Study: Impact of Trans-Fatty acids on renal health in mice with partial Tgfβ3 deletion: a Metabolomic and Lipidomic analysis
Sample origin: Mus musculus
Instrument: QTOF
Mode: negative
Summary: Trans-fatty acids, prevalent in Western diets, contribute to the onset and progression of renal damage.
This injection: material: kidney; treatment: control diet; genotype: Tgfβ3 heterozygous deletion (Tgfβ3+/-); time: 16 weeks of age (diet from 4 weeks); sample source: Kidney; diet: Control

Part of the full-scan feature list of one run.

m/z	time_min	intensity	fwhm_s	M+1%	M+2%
502.224	4.99	1.5e4	9	29	6
473.273	4.99	5.1e3	10	32	-
492.195	4.99	4.2e3	10	35	41
465.305	5.44	6.3e4	12	28	8
270.971	5.59	4.5e3	592	-	-
281.010	5.92	1.1e4	503	-	-
355.029	5.96	1.5e4	462	-	-
224.965	6.17	5.3e3	629	-	-
283.265	6.26	4.4e3	12	18	-
445.239	6.27	4.5e3	13	27	-
419.240	6.27	4.2e3	12	26	-
429.195	6.27	3.5e3	12	23	29
606.040	7.52	4.1e3	474	-	-
429.048	7.59	3.6e3	464	-	-
254.937	7.66	4.0e3	291	-	-
356.030	7.67	4.1e3	328	-	-
447.976	7.74	4.2e3	325	-	-
458.003	8.37	9.3e3	507	-	-
384.984	8.59	8.6e3	490	-	-
459.005	8.62	3.5e3	485	-	-
373.954	8.79	9.8e3	261	-	-
328.956	8.97	4.2e3	184	-	-
385.982	9.01	4.6e3	465	-	-
299.936	9.06	3.8e3	221	-	-
383.983	9.11	3.2e4	507	-	-
294.994	9.12	5.6e3	510	-	-
532.022	9.14	5.8e3	489	-	-
375.951	9.24	4.4e3	185	-	-
130.966	9.41	7.5e3	708	-	-
547.323	9.42	5.5e4	13	31	7
521.323	9.42	2.0e4	13	30	-
174.956	9.42	1.3e4	589	-	-
994.936	9.42	8.6e3	131	24	-
519.327	9.42	5.0e3	13	33	-
887.671	9.42	4.0e3	10	57	25
352.859	9.42	3.7e3	440	13	-
566.247	9.44	2.1e4	19	36	39
556.218	9.44	1.7e4	19	31	61
576.276	9.44	5.6e3	16	41	10
533.343	9.44	5.5e3	14	34	-
190.929	9.46	7.8e3	775	-	-
776.499	9.89	1.6e4	15	45	20
355.029	10.01	1.4e4	242	-	-
329.030	10.02	5.3e3	181	26	-
904.600	10.14	6.2e3	15	56	-
252.997	10.44	4.6e3	245	-	-
281.010	10.51	9.9e3	243	-	-
255.010	10.71	3.9e3	245	-	-
922.611	10.87	4.4e3	13	55	22
356.030	10.96	3.6e3	237	-	-
865.502	11.14	4.5e3	18	59	21
778.514	11.17	1.9e4	15	46	26
817.502	11.27	4.7e3	33	-	-
813.538	11.34	3.6e3	26	-	-
158.979	11.34	3.5e3	438	-	-
769.503	11.36	4.5e3	20	49	14
745.551	11.39	4.2e4	26	45	11
906.616	11.39	8.1e3	14	52	20
447.975	11.69	4.4e3	247	-	-
375.951	11.74	5.6e3	237	-	-
733.550	11.74	3.7e3	25	47	-
254.937	11.99	4.5e3	248	-	-
328.956	12.02	4.8e3	238	-	-
744.563	12.12	3.9e3	12	-	-
373.954	12.17	1.1e4	239	-	-
580.495	12.22	1.3e4	14	38	10
385.981	12.37	5.4e3	252	-	-
299.936	12.37	4.0e3	247	-	-
294.994	12.39	6.3e3	255	-	-
819.516	12.42	4.2e3	25	48	-
220.976	12.46	5.2e3	368	-	-
532.021	12.47	6.7e3	256	-	-
606.039	12.47	4.6e3	320	-	-
458.003	12.49	1.0e4	255	35	-
815.553	12.51	2.3e4	24	-	-
687.545	12.51	9.8e3	23	40	12
893.493	12.51	7.3e3	23	36	28
747.569	12.52	3.8e5	22	40	8
309.963	12.54	1.0e4	365	-	-
892.488	12.54	6.4e3	24	-	-
760.492	12.54	5.9e3	22	55	-
878.513	12.54	3.5e3	24	50	23
383.983	12.56	3.4e4	256	-	-
816.556	12.57	9.7e3	26	27	9
338.985	12.62	7.7e3	258	-	-
736.492	12.71	1.3e4	20	45	-
881.518	12.72	2.3e4	16	54	-
833.518	12.77	1.1e4	16	45	16
857.519	12.87	3.4e4	15	49	14
384.984	12.99	9.3e3	256	-	-
848.545	13.04	3.6e3	41	-	-
750.530	13.06	5.8e3	38	-	-
116.929	13.12	6.5e3	1013	-	-
786.508	13.17	1.6e4	17	51	16
824.544	13.22	4.4e3	35	53	-
738.508	13.27	5.7e3	18	46	-
809.532	13.32	1.1e4	25	52	19
750.582	13.32	5.1e3	24	28	-
800.544	13.36	6.4e3	43	51	-
264.966	13.36	5.4e3	366	-	-
874.560	13.37	1.3e4	26	53	-
745.502	13.39	8.1e3	23	-	-
808.549	13.42	1.3e4	28	-	-
671.399	13.42	3.9e3	13	44	39
582.511	13.44	4.3e4	11	37	8
681.427	13.44	8.9e3	12	39	-
883.534	13.44	7.2e3	20	55	-
746.505	13.46	3.5e3	25	49	-
125.873	13.49	7.6e3	246	-	-
859.534	13.51	7.3e3	19	48	17
127.870	13.62	5.8e3	188	-	-
776.545	13.64	2.1e4	23	42	15
762.510	13.72	2.1e5	12	42	10
830.495	13.72	1.3e4	12	55	15
907.431	13.72	3.8e3	12	-	-
908.435	13.74	4.8e3	13	42	36
1027.508	13.76	4.4e3	26	58	-
996.489	13.76	4.1e3	25	58	51
162.983	13.77	1.3e4	880	-	-
904.112	13.77	4.4e3	133	66	32
850.563	13.79	4.7e5	21	48	-
918.547	13.79	2.3e4	23	51	-
782.497	13.79	2.3e4	32	43	12
834.564	13.79	9.3e3	42	55	-
986.534	13.79	5.0e3	23	55	21
867.541	13.79	4.7e3	18	-	-
714.508	13.81	3.6e4	15	45	10
118.993	13.84	5.3e3	864	-	-
738.510	13.89	3.6e5	16	42	9
884.435	13.89	7.1e3	17	40	30
1044.932	13.89	5.6e3	243	-	-
874.483	13.89	4.5e3	19	58	22
806.496	13.91	2.3e4	19	44	13
883.430	13.91	5.6e3	17	-	-
802.562	13.99	2.2e5	32	43	11
721.502	13.99	1.2e4	24	-	-
843.539	14.01	1.1e4	18	51	-
826.563	14.02	2.9e5	28	46	-
894.547	14.02	1.4e4	31	52	-
870.547	14.02	1.1e4	35	54	-
962.534	14.04	3.5e3	30	55	-
192.993	14.06	8.9e3	400	-	-
722.507	14.06	4.7e3	33	-	-
828.095	14.06	4.5e3	349	-	-
206.974	14.09	1.7e4	880	9	-
902.113	14.09	7.3e3	119	79	-
770.513	14.12	4.1e4	15	53	14
822.564	14.21	6.3e3	26	50	-
680.058	14.21	3.9e3	363	-	-
788.525	14.29	1.4e5	12	46	12
746.513	14.29	1.0e4	13	-	-
856.510	14.29	8.7e3	13	55	-
690.507	14.32	5.7e3	14	45	-
876.575	14.37	1.6e4	23	53	-
775.597	14.37	1.4e4	17	51	15
740.524	14.39	5.2e4	16	39	12
860.580	14.39	8.6e3	24	54	20
808.512	14.39	6.5e3	34	44	-
900.498	14.42	4.5e3	18	45	26
764.526	14.44	3.0e5	15	43	10
909.446	14.44	4.9e3	17	-	-
832.511	14.46	1.7e4	18	47	15
910.452	14.46	6.2e3	17	45	-
852.576	14.54	5.8e4	38	45	-
914.534	14.54	4.7e3	29	-	-
778.563	14.55	4.1e5	27	41	9
955.514	14.55	3.9e3	30	60	-
846.548	14.57	2.0e4	28	48	-
718.538	14.57	6.0e3	38	47	12
924.493	14.57	4.2e3	37	52	-
920.560	14.57	3.6e3	45	59	-
909.550	14.59	4.7e4	14	51	15
828.576	14.62	5.5e4	30	44	13
781.569	14.64	6.7e3	30	-	-
180.987	14.64	4.1e3	19	-	-
861.551	14.65	2.0e4	15	48	15
896.561	14.65	3.6e3	36	-	-
791.541	14.67	3.6e3	16	-	-
99.926	14.69	8.5e3	1304	-	-
746.515	14.72	1.6e5	14	74	21
814.500	14.72	9.3e3	15	70	25
892.441	14.74	4.1e3	13	40	-
885.552	14.75	3.2e5	15	48	13
752.523	14.75	1.1e4	14	49	19
953.536	14.75	1.1e4	17	53	-
985.474	14.77	4.0e3	17	49	32
698.513	14.84	1.0e4	17	38	-
722.515	14.89	1.8e5	15	41	9
868.441	14.89	4.0e3	16	46	-
790.507	14.90	1.0e4	14	46	-
716.523	14.92	1.9e4	18	43	-
810.563	14.94	9.5e3	25	51	-
972.555	14.99	5.1e3	32	-	-
760.517	15.00	4.5e3	50	-	-
836.584	15.04	4.9e5	29	48	11
904.568	15.04	2.5e4	31	50	16
776.559	15.04	5.8e3	33	48	-
982.514	15.05	5.2e3	34	56	-
804.578	15.09	1.7e5	28	43	10
1013.529	15.09	4.4e3	32	67	-
